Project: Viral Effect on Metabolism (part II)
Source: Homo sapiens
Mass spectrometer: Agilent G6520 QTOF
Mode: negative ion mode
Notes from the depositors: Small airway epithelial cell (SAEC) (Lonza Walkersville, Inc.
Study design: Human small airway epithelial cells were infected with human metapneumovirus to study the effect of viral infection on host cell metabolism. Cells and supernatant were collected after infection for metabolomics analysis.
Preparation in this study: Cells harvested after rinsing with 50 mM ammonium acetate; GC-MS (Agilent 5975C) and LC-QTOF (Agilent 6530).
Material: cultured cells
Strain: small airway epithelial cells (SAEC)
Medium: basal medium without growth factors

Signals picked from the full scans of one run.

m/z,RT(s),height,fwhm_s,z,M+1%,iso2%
579.025,1079,3.3e4,10,1,20,7
601.006,1079,6.9e3,11,1,19,8
184.986,1087,5.2e3,10,-,-,-
232.926,1095,4.8e3,6,-,-,-
433.295,1097,2.3e4,403,-,-,-
402.010,1100,7.2e3,11,1,15,-
408.281,1109,5.0e3,398,-,-,-
402.993,1118,1.2e4,11,1,15,-
448.002,1125,1.8e4,11,1,14,4
426.021,1126,1.4e5,11,1,13,3
441.040,1126,1.4e4,11,-,-,-
463.976,1126,8.4e3,11,1,15,16
247.055,1139,4.6e3,113,-,-,-
302.051,1155,3.0e4,10,1,13,4
320.062,1156,5.2e4,10,1,14,3
342.044,1156,1.5e4,10,1,12,-
358.017,1156,6.9e3,10,1,16,12
240.051,1157,7.2e3,10,1,14,-
338.988,1162,2.5e4,10,1,8,-
360.970,1162,5.8e3,11,1,13,-
442.016,1174,1.8e4,11,1,16,-
253.020,1179,4.9e3,283,-,-,-
275.220,1186,1.8e4,328,1,18,-
407.279,1204,1.6e4,397,-,-,-
503.956,1208,4.6e3,9,-,-,-
481.976,1209,2.0e4,10,1,14,4
482.960,1219,3.7e4,9,1,12,4
504.940,1219,8.7e3,9,-,-,-
402.993,1219,6.0e3,9,1,14,-
543.942,1231,1.4e4,26,1,16,12
505.987,1232,1.7e5,25,1,14,4
527.966,1232,3.7e4,25,1,16,8
426.021,1233,1.9e4,26,-,-,-
565.928,1233,5.3e3,26,1,20,-
549.948,1234,6.6e3,26,1,23,-
116.962,1270,4.5e3,395,-,-,-
194.940,1271,5.9e3,200,-,-,-
880.022,1272,5.9e3,771,-,-,-
247.054,1274,4.4e3,20,-,-,-
285.047,1279,5.5e3,211,-,-,-
136.937,1280,1.0e4,158,-,-,-
258.921,1282,5.8e3,124,-,-,-
980.017,1283,2.9e5,779,1,20,5
232.924,1283,1.1e4,128,-,-,-
119.025,1287,7.8e3,5,-,-,-
258.935,1287,6.8e3,5,-,-,-
194.951,1287,5.7e3,5,-,-,-
116.970,1287,4.3e3,5,-,-,-
154.957,1288,3.6e4,5,-,-,-
136.946,1288,8.9e3,5,-,-,-
233.059,1288,6.5e3,5,-,-,-
174.967,1288,6.0e3,5,-,-,-
336.916,1289,6.6e3,5,-,-,-
285.061,1289,5.7e3,4,-,-,-
442.037,1289,5.2e3,5,-,-,-
253.034,1289,4.4e3,5,-,-,-
175.054,1290,8.8e4,5,1,13,6
522.007,1290,3.7e4,5,1,14,5
255.247,1290,7.9e3,5,-,-,-
581.394,1290,5.0e3,5,1,39,-
227.202,1293,4.8e3,3,-,-,-
522.985,1293,4.4e3,6,-,-,-
281.247,1293,4.4e3,3,-,-,-
165.019,1294,8.7e4,302,-,-,-
121.030,1297,7.5e4,301,1,9,-
77.040,1308,5.6e3,176,1,12,-
116.963,1419,5.5e3,329,-,-,-
247.057,1427,4.8e3,137,-,-,-
194.940,1431,7.9e3,316,-,-,-
210.919,1446,4.3e3,303,-,-,-
258.921,1460,9.6e3,314,-,-,-
396.864,1470,7.3e3,238,-,-,-
336.898,1479,1.6e4,262,1,27,-
335.901,1519,4.7e3,261,-,-,-
310.902,1563,5.4e3,223,-,-,-
292.891,1579,1.2e4,237,-,-,-
232.925,1585,2.4e4,284,-,-,-
174.956,1589,9.4e3,332,-,-,-
155.947,1592,7.6e3,289,-,-,-
172.958,1593,1.1e5,330,-,-,-
173.958,1593,1.2e4,311,-,-,-
136.937,1594,1.9e4,334,-,-,-
154.948,1597,7.0e4,336,-,-,-
156.947,1598,6.1e3,337,-,-,-
253.021,1605,1.2e4,279,-,-,-
253.070,1606,5.1e3,181,1,19,-
293.179,1606,5.0e3,8,1,22,-
271.031,1607,6.8e3,231,1,22,-
315.253,1607,5.6e3,11,1,24,-
591.336,1607,5.3e3,54,-,-,-
407.280,1608,2.7e4,49,1,28,-
476.335,1608,6.9e3,47,-,-,-
607.384,1608,6.8e3,128,1,42,-
275.221,1609,3.0e4,42,1,16,-
230.989,1609,6.6e3,133,-,-,-
318.263,1609,4.8e3,43,-,-,-
599.379,1609,4.7e3,52,1,43,-
390.254,1610,9.8e3,56,-,-,-
447.275,1610,6.9e3,70,-,-,-
459.311,1610,6.3e3,72,-,-,-
416.269,1611,8.4e3,106,1,33,-
435.286,1611,7.0e3,56,-,-,-
433.296,1612,4.4e4,53,1,30,-
581.369,1612,1.5e4,63,1,34,-
449.291,1612,7.0e3,60,-,-,-
609.353,1612,5.5e3,48,1,44,-
280.984,1613,8.5e3,22,-,-,-
235.183,1613,6.4e3,46,-,-,-
330.985,1614,9.0e3,15,-,-,-
394.976,1615,7.0e3,11,-,-,-
473.283,1615,5.2e3,69,-,-,-
461.294,1616,5.3e3,60,1,43,83
380.976,1617,5.3e3,11,-,-,-
265.149,1620,1.4e5,9,1,14,6
174.060,1620,4.4e3,178,-,-,-
281.249,1622,9.4e3,14,1,21,-
293.180,1624,6.9e4,8,1,17,8
248.974,1625,8.9e4,27,1,3,-
321.211,1627,1.7e4,7,1,19,10
330.986,1678,4.4e3,284,-,-,-
249.029,1680,6.1e3,10,-,-,-
230.990,1739,4.4e3,133,-,-,-
955.971,1759,9.1e3,4,1,20,35
1177.237,1759,4.4e3,4,-,-,-
249.028,1806,7.0e3,10,-,-,-
249.025,1820,7.2e3,13,-,-,-
249.028,1823,7.6e3,31,-,-,-
249.024,1838,7.4e3,16,-,-,-
249.028,1894,7.4e3,15,-,-,-
249.024,1934,7.9e3,11,-,-,-
249.026,1965,8.6e3,44,-,-,-
249.028,1982,7.9e3,13,-,-,-
249.025,1995,7.7e3,11,-,-,-
249.027,2001,7.7e3,4,-,-,-
982.992,2013,5.9e4,4,1,21,4
1176.235,2013,1.3e4,4,1,36,-
1040.038,2013,1.2e4,4,-,-,-
249.025,2081,7.6e3,15,-,-,-
